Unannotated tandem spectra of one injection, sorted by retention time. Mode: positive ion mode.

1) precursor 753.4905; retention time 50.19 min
s [over 50%]: 184.072
m [10 to 50%]: 146.981 / 185.076 / 548.471 / 569.452 / 570.454 / 649.425
w [up to 10%]: 547.469 / 694.448

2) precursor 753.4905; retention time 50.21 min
s [over 50%]: 694.467 / 707.560
m [10 to 50%]: 184.034 / 570.478 / 649.561 / 693.581 / 735.586
w [up to 10%]: 379.404 / 612.586 / 648.516 / 695.513 / 706.447 / 736.657

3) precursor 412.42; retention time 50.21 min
s [over 50%]: 300.325 / 394.402 / 412.415
m [10 to 50%]: 95.085 / 301.139 / 338.340 / 370.403
w [up to 10%]: 96.088 / 97.100 / 109.101 / 189.014 / 282.314 / 326.378 / 351.360 / 356.388 / 382.405 / 384.414

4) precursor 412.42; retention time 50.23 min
s [over 50%]: 394.459
m [10 to 50%]: 300.375 / 395.456
w [up to 10%]: 301.230 / 338.361 / 370.427

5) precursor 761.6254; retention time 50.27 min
s [over 50%]: 184.026 / 576.557
m [10 to 50%]: 185.074 / 483.464 / 621.578 / 743.734 / 744.648
w [up to 10%]: 575.700 / 620.587 / 702.576 / 703.634 / 726.788 / 753.005

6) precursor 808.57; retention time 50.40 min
s [over 50%]: 184.045
m [10 to 50%]: 185.039 / 621.540 / 650.510
w [up to 10%]: 185.999 / 537.363 / 623.613 / 649.542 / 666.464 / 667.601 / 762.736 / 790.680

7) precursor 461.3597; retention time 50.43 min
s [over 50%]: 141.124 / 155.147 / 289.123 / 303.077
m [10 to 50%]: 85.080 / 99.091 / 149.041 / 307.207 / 321.179
w [up to 10%]: 83.054 / 113.100 / 195.106 / 443.544

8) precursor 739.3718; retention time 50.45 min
s [over 50%]: 722.356
m [10 to 50%]: 598.525 / 721.613

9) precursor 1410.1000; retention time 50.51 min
s [over 50%]: 703.646 / 706.606 / 889.629 / 890.649
m [10 to 50%]: 704.660 / 707.586
w [up to 10%]: 705.838 / 720.629 / 721.602

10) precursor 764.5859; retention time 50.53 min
s [over 50%]: 579.605 / 623.553 / 706.590
m [10 to 50%]: 184.076 / 578.619
w [up to 10%]: 577.562

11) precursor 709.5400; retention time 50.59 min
s [over 50%]: 184.073
m [10 to 50%]: 185.076 / 186.077

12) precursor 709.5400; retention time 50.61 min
s [over 50%]: 184.015
m [10 to 50%]: 185.028 / 186.024
w [up to 10%]: 187.037

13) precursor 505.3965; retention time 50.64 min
s [over 50%]: 487.533
m [10 to 50%]: 488.528
w [up to 10%]: 270.319 / 445.541 / 449.533 / 469.516 / 475.512 / 497.001

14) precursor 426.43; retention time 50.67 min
s [over 50%]: 384.383 / 396.418 / 408.418
m [10 to 50%]: 426.429
w [up to 10%]: 116.070 / 146.080 / 266.283 / 378.408

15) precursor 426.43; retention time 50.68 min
s [over 50%]: 408.452 / 409.416
m [10 to 50%]: 384.400 / 396.457
w [up to 10%]: 391.459 / 397.476

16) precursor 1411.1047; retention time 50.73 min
s [over 50%]: 706.607
m [10 to 50%]: 704.679 / 705.842 / 707.546 / 720.575 / 889.725 / 890.679 / 891.660
w [up to 10%]: 703.646 / 708.554

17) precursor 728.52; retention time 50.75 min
s [over 50%]: 146.981 / 523.469 / 545.451 / 669.442 / 728.516
m [10 to 50%]: 184.073
w [up to 10%]: 668.485

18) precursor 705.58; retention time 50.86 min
s [over 50%]: 184.072
m [10 to 50%]: 185.076 / 186.077

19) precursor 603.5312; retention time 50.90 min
s [over 50%]: 603.531
m [10 to 50%]: 95.085 / 97.100 / 109.101 / 111.116 / 121.101 / 123.116 / 135.116 / 149.132 / 247.241 / 265.251
w [up to 10%]: 93.069 / 107.085 / 111.080 / 125.132 / 137.132 / 139.111 / 151.148 / 153.127 / 163.147 / 165.163 / 167.143 / 177.163 / 205.195

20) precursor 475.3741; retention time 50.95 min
s [over 50%]: 149.023 / 419.232
m [10 to 50%]: 363.170
w [up to 10%]: 109.100 / 123.116

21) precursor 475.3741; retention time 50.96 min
s [over 50%]: 419.262
m [10 to 50%]: 99.103 / 155.097 / 289.137 / 303.206 / 307.195 / 317.149 / 321.254 / 335.292
w [up to 10%]: 113.107 / 149.094 / 363.215

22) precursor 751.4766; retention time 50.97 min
s [over 50%]: 184.072
m [10 to 50%]: 185.076 / 647.419

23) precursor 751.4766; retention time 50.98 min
s [over 50%]: 705.552
m [10 to 50%]: 184.034 / 647.494
w [up to 10%]: 185.064 / 610.572 / 704.652 / 733.808

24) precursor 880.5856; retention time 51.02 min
s [over 50%]: 821.667 / 862.806
m [10 to 50%]: 184.092 / 283.266 / 494.593 / 603.612 / 657.614 / 695.731 / 697.659 / 747.680 / 820.686 / 822.647 / 824.851 / 838.800 / 846.801 / 863.914
w [up to 10%]: 307.241 / 434.664 / 460.558 / 496.544 / 598.675 / 605.681 / 619.532 / 621.681 / 639.453 / 696.593 / 740.750 / 827.765

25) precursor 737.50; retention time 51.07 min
s [over 50%]: 184.072
m [10 to 50%]: 185.076 / 605.377 / 661.438
w [up to 10%]: 186.075 / 226.180 / 549.308 / 552.509

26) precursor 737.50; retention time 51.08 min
s [over 50%]: 552.574 / 679.501
m [10 to 50%]: 184.172 / 719.756
w [up to 10%]: 226.135 / 482.346 / 551.636 / 553.470 / 639.535 / 661.646 / 678.432 / 681.497 / 718.868 / 727.828

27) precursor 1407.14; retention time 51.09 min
s [over 50%]: 703.675 / 704.625 / 886.717
m [10 to 50%]: 887.725

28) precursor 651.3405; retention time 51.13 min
s [over 50%]: 295.266 / 634.234
m [10 to 50%]: 322.027 / 595.400
w [up to 10%]: 277.289 / 594.450 / 632.907

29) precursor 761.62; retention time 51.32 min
s [over 50%]: 184.049
m [10 to 50%]: 185.118 / 309.333 / 576.575 / 703.586 / 743.682
w [up to 10%]: 283.301 / 310.205 / 483.342 / 505.349 / 575.679 / 577.674 / 579.652 / 607.729 / 620.725 / 702.458 / 744.689

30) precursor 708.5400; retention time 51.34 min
s [over 50%]: 184.073
m [10 to 50%]: 185.076 / 186.077

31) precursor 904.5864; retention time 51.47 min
s [over 50%]: 627.716 / 887.707
m [10 to 50%]: 368.429 / 542.605 / 660.514 / 669.777 / 813.676 / 844.096 / 845.719 / 871.211 / 886.738 / 895.584
w [up to 10%]: 296.079 / 348.701 / 507.455 / 558.525 / 566.535 / 573.617 / 609.036 / 663.781 / 688.858 / 719.605 / 751.494 / 773.923 / 775.609 / 846.913 / 848.443 / 869.722

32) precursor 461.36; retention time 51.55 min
s [over 50%]: 141.167 / 155.146 / 289.190 / 303.136
m [10 to 50%]: 99.096 / 149.089 / 177.198 / 195.065 / 307.208 / 321.315 / 443.509 / 445.128
w [up to 10%]: 83.087 / 267.318 / 339.381

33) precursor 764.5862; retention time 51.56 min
s [over 50%]: 623.578
m [10 to 50%]: 184.064 / 579.617 / 706.631
w [up to 10%]: 577.615 / 578.645

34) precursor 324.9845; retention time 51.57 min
s [over 50%]: 324.985
w [up to 10%]: 309.960

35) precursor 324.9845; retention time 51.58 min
s [over 50%]: 307.379
m [10 to 50%]: 137.122 / 237.215 / 267.285 / 279.286 / 280.251 / 289.283 / 306.352
w [up to 10%]: 139.097 / 167.194 / 191.181 / 193.134 / 205.218 / 241.217 / 265.328 / 266.329 / 269.339 / 291.310 / 293.252 / 308.337

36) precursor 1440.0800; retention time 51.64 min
s [over 50%]: 706.740 / 707.654 / 732.713 / 733.636
m [10 to 50%]: 708.591 / 720.668 / 721.666 / 734.615 / 746.664 / 747.664
w [up to 10%]: 889.694 / 890.724 / 915.732 / 916.768 / 1380.145

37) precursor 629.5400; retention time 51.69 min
s [over 50%]: 341.296 / 342.319 / 343.348
m [10 to 50%]: 611.551
w [up to 10%]: 270.253 / 281.269 / 309.297 / 345.345 / 612.349

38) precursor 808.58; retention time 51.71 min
s [over 50%]: 184.081
m [10 to 50%]: 185.032 / 227.178 / 255.213 / 283.259

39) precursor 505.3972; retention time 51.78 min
s [over 50%]: 487.531
m [10 to 50%]: 447.526 / 488.579
w [up to 10%]: 449.428 / 459.484 / 469.452 / 475.522

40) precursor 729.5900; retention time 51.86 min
s [over 50%]: 184.057 / 670.502
m [10 to 50%]: 711.613
w [up to 10%]: 546.483 / 669.526

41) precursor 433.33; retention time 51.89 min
s [over 50%]: 127.098 / 141.131 / 275.085 / 289.118 / 415.393
m [10 to 50%]: 85.096 / 99.137 / 149.011 / 293.254 / 307.273 / 377.263 / 414.416
w [up to 10%]: 109.142 / 165.193 / 177.046 / 191.197 / 195.236 / 375.388 / 416.386

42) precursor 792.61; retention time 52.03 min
s [over 50%]: 607.647
m [10 to 50%]: 605.627 / 606.725 / 734.673
w [up to 10%]: 184.076 / 651.636 / 707.642 / 733.652

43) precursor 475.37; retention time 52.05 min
s [over 50%]: 141.148 / 289.143 / 419.251 / 457.522
m [10 to 50%]: 99.107 / 113.131 / 149.021 / 169.126 / 303.165 / 307.203 / 317.165 / 321.255 / 335.272 / 348.345 / 363.383 / 417.414
w [up to 10%]: 139.119 / 167.206 / 205.206 / 219.201 / 293.302 / 349.335 / 391.368 / 405.426 / 439.457 / 458.502

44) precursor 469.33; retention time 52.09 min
s [over 50%]: 368.378
m [10 to 50%]: 217.147 / 311.341 / 328.317 / 369.392
w [up to 10%]: 138.127 / 185.145 / 312.318 / 329.326 / 412.364 / 413.374 / 451.434

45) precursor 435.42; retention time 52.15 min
s [over 50%]: 417.422
m [10 to 50%]: 295.275 / 309.276 / 323.288 / 337.289 / 351.326 / 365.352 / 399.459 / 435.416
w [up to 10%]: 109.078 / 123.114 / 137.091 / 151.162 / 165.175 / 179.181 / 183.155 / 207.212 / 221.182 / 225.193 / 239.231 / 249.198 / 253.299 / 263.330 / 267.241 / 277.247 / 291.331 / 333.359 / 379.397

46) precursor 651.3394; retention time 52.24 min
s [over 50%]: 295.300 / 634.473
m [10 to 50%]: 322.048 / 633.746
w [up to 10%]: 277.331 / 595.417 / 632.607

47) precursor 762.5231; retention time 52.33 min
s [over 50%]: 184.072
m [10 to 50%]: 185.076 / 186.077
w [up to 10%]: 187.080

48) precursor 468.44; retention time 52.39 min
s [over 50%]: 368.378
m [10 to 50%]: 311.353 / 328.347 / 369.359 / 450.487
w [up to 10%]: 329.337 / 412.430 / 451.489

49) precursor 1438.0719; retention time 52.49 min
s [over 50%]: 706.661 / 732.661
m [10 to 50%]: 705.883 / 707.611 / 720.622 / 733.631 / 746.650 / 915.733 / 916.729
w [up to 10%]: 721.669 / 747.665 / 889.696 / 917.713

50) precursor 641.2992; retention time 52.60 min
s [over 50%]: 267.234 / 624.264
m [10 to 50%]: 339.996 / 623.228

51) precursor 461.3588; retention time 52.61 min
s [over 50%]: 141.091 / 155.125 / 289.085 / 303.151
m [10 to 50%]: 99.120 / 149.020 / 307.199 / 321.191 / 443.453
w [up to 10%]: 167.068 / 442.481

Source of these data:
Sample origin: Homo sapiens
Mass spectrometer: LTQ Orbitrap Velos
Study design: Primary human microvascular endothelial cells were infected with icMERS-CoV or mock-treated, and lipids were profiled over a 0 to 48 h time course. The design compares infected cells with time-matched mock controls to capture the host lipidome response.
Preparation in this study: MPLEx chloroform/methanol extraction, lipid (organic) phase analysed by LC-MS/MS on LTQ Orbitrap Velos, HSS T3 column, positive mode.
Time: 0 h
Material: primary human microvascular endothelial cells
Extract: MPLEx chloroform phase (lipids)
Method: lipidomics, positive mode, HSS T3 column, LTQ Orbitrap Velos
Treatment: mock infection
Data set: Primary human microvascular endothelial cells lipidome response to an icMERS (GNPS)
